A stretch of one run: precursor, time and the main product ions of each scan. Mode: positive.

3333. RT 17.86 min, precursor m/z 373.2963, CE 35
314.227 <1000>;
363.854 <424>;
350.791 <312>;
364.665 <132>;
244.207 <94>;
351.706 <73>;
349.867 <68>;
303.331 <67>;
312.270 <59>;
286.258 <41>;
362.804 <37>

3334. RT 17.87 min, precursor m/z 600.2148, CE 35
468.150 <1000>;
424.269 <129>;
556.170 <86>;
220.143 <25>

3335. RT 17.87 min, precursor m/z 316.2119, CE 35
216.145 <1000>;
176.169 <123>;
159.081 <44>;
260.221 <37>;
298.161 <34>;
184.231 <27>

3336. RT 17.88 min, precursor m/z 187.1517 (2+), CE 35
146.042 <1000>;
272.243 <739>;
286.232 <133>;
59.060 <127>;
273.243 <120>;
58.044 <112>;
144.172 <104>;
314.324 <78>;
216.142 <44>;
287.243 <39>;
60.036 <35>;
170.148 <33>;
315.303 <28>;
316.379 <25>

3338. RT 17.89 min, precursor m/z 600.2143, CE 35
468.223 <1000>;
469.190 <201>;
424.219 <135>;
556.227 <99>;
425.293 <32>;
220.146 <31>;
557.305 <28>

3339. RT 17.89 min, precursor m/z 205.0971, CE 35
188.056 <1000>

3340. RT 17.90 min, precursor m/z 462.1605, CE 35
147.084 <1000>;
282.845 <728>;
444.157 <182>;
282.018 <165>;
452.517 <31>;
442.215 <26>;
453.216 <23>

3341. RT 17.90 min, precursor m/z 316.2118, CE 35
216.127 <1000>;
176.106 <130>;
260.158 <40>;
159.187 <40>;
184.166 <29>;
298.058 <21>

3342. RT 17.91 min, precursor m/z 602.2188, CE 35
470.166 <1000>;
469.312 <138>;
426.259 <132>;
558.251 <114>;
468.229 <111>;
222.165 <24>

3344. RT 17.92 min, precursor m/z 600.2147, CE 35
468.180 <1000>;
469.243 <197>;
424.228 <143>;
556.300 <77>;
425.209 <34>;
220.168 <28>;
557.285 <21>

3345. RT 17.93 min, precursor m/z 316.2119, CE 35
216.110 <1000>;
176.105 <116>;
159.034 <44>;
260.174 <41>;
184.151 <38>

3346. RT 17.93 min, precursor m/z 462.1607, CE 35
147.064 <1000>;
282.768 <707>;
444.097 <192>;
281.877 <142>;
453.007 <41>;
442.123 <33>

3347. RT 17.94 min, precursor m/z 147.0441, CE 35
119.017 <1000>;
129.073 <53>;
130.114 <43>;
126.932 <31>;
109.111 <29>;
117.102 <29>

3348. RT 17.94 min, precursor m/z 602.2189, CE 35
470.202 <1000>;
469.182 <139>;
426.276 <125>;
468.236 <101>;
558.244 <91>;
222.268 <21>

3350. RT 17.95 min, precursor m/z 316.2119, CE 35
216.139 <1000>;
176.108 <124>;
217.138 <112>;
159.119 <51>;
260.205 <39>;
297.194 <29>;
184.161 <29>;
299.137 <22>

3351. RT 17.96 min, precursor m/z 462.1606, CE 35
147.061 <1000>;
282.800 <634>;
282.127 <189>;
444.202 <161>;
442.191 <28>;
453.315 <24>

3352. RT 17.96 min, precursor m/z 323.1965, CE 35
114.117 <1000>;
305.133 <26>

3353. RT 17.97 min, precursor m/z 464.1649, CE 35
147.059 <1000>;
149.058 <787>;
446.212 <411>;
282.975 <187>;
283.784 <130>;
444.187 <111>;
454.405 <76>;
147.990 <64>;
445.304 <61>;
297.164 <52>;
455.341 <49>;
282.275 <42>;
428.072 <40>;
417.961 <39>;
279.043 <36>;
420.266 <23>

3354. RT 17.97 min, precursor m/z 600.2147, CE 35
468.190 <1000>;
424.230 <141>;
556.239 <102>;
220.258 <25>

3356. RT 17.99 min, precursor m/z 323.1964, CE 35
114.096 <1000>;
115.144 <64>;
305.188 <41>

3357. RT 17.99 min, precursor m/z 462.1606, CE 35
147.032 <1000>;
282.707 <782>;
444.325 <92>;
281.830 <85>;
443.661 <33>;
453.289 <23>

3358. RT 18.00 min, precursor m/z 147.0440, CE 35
119.000 <1000>;
129.059 <48>;
127.083 <33>;
117.144 <32>;
130.098 <30>;
91.104 <22>

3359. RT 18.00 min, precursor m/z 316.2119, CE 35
216.220 <1000>;
176.101 <119>;
159.103 <45>;
260.116 <39>;
227.111 <27>;
298.232 <23>

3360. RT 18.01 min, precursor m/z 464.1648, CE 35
284.692 <1000>;
147.082 <858>;
149.028 <624>;
446.218 <361>;
282.798 <186>;
283.837 <144>;
445.211 <78>;
297.166 <72>;
444.278 <65>;
148.111 <65>;
279.144 <58>;
455.045 <32>;
281.976 <32>;
418.287 <24>;
428.326 <22>

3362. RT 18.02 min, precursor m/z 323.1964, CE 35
114.040 <1000>;
115.082 <80>;
305.155 <37>

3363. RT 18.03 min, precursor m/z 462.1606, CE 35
147.036 <1000>;
282.702 <803>;
444.170 <99>;
281.713 <83>

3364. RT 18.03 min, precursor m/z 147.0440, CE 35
118.999 <1000>;
129.034 <44>;
130.100 <31>;
127.109 <30>;
109.105 <24>;
117.044 <22>

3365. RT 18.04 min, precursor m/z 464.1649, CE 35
147.060 <1000>;
284.795 <999>;
149.102 <701>;
446.233 <520>;
283.991 <240>;
282.841 <177>;
148.117 <73>;
445.271 <66>;
297.141 <58>;
454.502 <54>;
444.218 <53>;
279.086 <45>;
455.184 <34>;
428.263 <28>;
282.194 <26>;
317.136 <21>

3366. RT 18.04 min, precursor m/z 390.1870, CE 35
261.110 <1000>;
372.116 <83>;
132.146 <68>;
249.131 <31>;
244.254 <23>

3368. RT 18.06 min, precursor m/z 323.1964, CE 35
114.125 <1000>;
115.098 <61>;
305.196 <27>

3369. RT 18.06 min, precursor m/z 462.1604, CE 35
147.045 <1000>;
282.787 <639>;
282.114 <225>;
444.268 <111>;
443.663 <50>;
442.186 <40>;
453.028 <30>

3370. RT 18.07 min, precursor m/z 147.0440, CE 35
119.020 <1000>;
130.053 <79>;
129.071 <75>;
127.061 <40>;
117.114 <34>;
109.088 <28>

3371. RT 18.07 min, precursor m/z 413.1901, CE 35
395.059 <1000>;
165.027 <839>;
377.086 <393>;
145.111 <379>;
147.053 <329>;
394.443 <252>;
333.228 <184>;
251.002 <172>;
348.772 <151>;
127.136 <150>;
351.072 <93>;
404.214 <86>;
374.956 <82>;
125.113 <81>;
339.076 <77>;
163.094 <67>;
376.431 <66>;
393.125 <55>;
347.950 <55>;
359.132 <51>;
129.111 <45>;
353.067 <41>;
339.785 <34>;
357.147 <31>;
249.179 <30>;
231.154 <29>;
368.097 <28>;
404.904 <27>

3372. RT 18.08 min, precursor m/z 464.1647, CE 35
284.713 <1000>;
446.142 <926>;
147.048 <733>;
149.063 <541>;
282.786 <114>;
444.203 <85>;
455.047 <62>;
148.083 <50>;
297.075 <33>;
428.116 <33>;
418.261 <33>;
279.128 <29>;
281.982 <26>;
446.961 <25>

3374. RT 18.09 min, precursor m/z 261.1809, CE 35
102.096 <1000>;
243.177 <702>;
244.282 <137>;
242.067 <119>;
103.136 <56>;
132.056 <47>;
217.151 <23>;
86.061 <20>

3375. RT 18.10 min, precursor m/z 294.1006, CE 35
276.941 <1000>;
205.044 <847>;
190.054 <197>;
248.129 <123>;
208.090 <68>;
119.034 <31>;
258.900 <28>

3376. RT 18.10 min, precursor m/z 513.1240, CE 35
265.132 <1000>;
495.179 <49>;
395.038 <49>;
147.052 <47>;
231.033 <40>;
494.384 <33>;
377.154 <21>

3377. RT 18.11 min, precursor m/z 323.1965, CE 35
114.128 <1000>;
305.157 <56>;
277.022 <22>

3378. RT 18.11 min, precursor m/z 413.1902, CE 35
395.102 <1000>;
165.104 <583>;
145.136 <299>;
377.110 <283>;
147.181 <272>;
394.390 <227>;
404.023 <204>;
333.039 <186>;
338.999 <152>;
251.050 <129>;
375.037 <96>;
351.163 <96>;
127.037 <95>;
376.389 <92>;
392.903 <74>;
368.201 <55>;
163.132 <53>;
249.084 <44>;
396.081 <44>;
359.113 <40>;
369.221 <39>;
275.157 <33>;
367.158 <30>;
357.039 <29>;
275.939 <27>;
353.312 <27>;
390.180 <25>;
231.110 <25>

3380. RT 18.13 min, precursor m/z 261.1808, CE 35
102.072 <1000>;
243.202 <638>;
244.169 <106>;
242.262 <89>;
103.070 <54>;
132.089 <31>;
217.222 <26>

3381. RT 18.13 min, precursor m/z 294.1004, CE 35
276.899 <1000>;
204.961 <823>;
190.070 <196>;
248.148 <143>;
208.084 <55>;
258.950 <26>;
119.020 <21>

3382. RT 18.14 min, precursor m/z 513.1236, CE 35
265.075 <1000>;
495.245 <49>;
394.980 <47>;
147.098 <43>;
231.115 <32>;
494.300 <25>

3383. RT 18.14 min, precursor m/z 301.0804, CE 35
165.098 <1000>;
163.054 <979>;
283.106 <149>;
282.313 <54>;
291.347 <35>;
292.162 <33>;
255.133 <28>;
256.244 <27>;
173.026 <23>;
257.247 <21>;
281.133 <20>

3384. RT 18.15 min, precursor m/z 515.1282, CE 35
267.069 <1000>;
265.150 <147>;
497.095 <69>;
266.112 <62>;
397.020 <38>;
496.458 <35>;
147.114 <33>;
149.118 <32>;
231.108 <22>;
471.119 <21>

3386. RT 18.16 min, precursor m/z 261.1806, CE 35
102.101 <1000>;
243.198 <703>;
244.189 <138>;
242.267 <84>;
103.094 <50>;
132.119 <47>;
217.121 <29>

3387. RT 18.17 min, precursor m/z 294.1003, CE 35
204.935 <1000>;
276.974 <971>;
190.086 <240>;
276.295 <171>;
248.131 <168>;
208.050 <85>;
258.911 <28>;
257.958 <22>;
119.078 <21>;
249.054 <21>

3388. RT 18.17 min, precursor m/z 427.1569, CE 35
295.155 <1000>;
282.182 <26>;
150.147 <25>

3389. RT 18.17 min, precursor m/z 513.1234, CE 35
265.087 <1000>;
495.110 <57>;
395.122 <50>;
147.106 <48>;
231.141 <37>;
377.090 <21>

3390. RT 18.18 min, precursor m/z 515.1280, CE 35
267.087 <1000>;
265.123 <160>;
497.227 <54>;
496.492 <35>;
230.963 <35>;
147.148 <30>;
397.208 <28>;
505.948 <26>;
394.942 <23>;
149.014 <22>;
479.125 <20>

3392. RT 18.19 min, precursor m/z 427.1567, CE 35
295.128 <1000>;
296.102 <68>;
150.146 <27>;
282.284 <24>

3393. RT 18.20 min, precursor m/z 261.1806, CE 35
102.053 <1000>;
243.181 <803>;
132.138 <51>

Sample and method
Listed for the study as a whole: Physcomitrium patens, blank sample
Mass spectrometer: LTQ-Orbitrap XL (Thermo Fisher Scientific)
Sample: strain: Gransden; tissue: gametophore; treatment: 18O treatment; organism: Physcomitrium patens
Dataset: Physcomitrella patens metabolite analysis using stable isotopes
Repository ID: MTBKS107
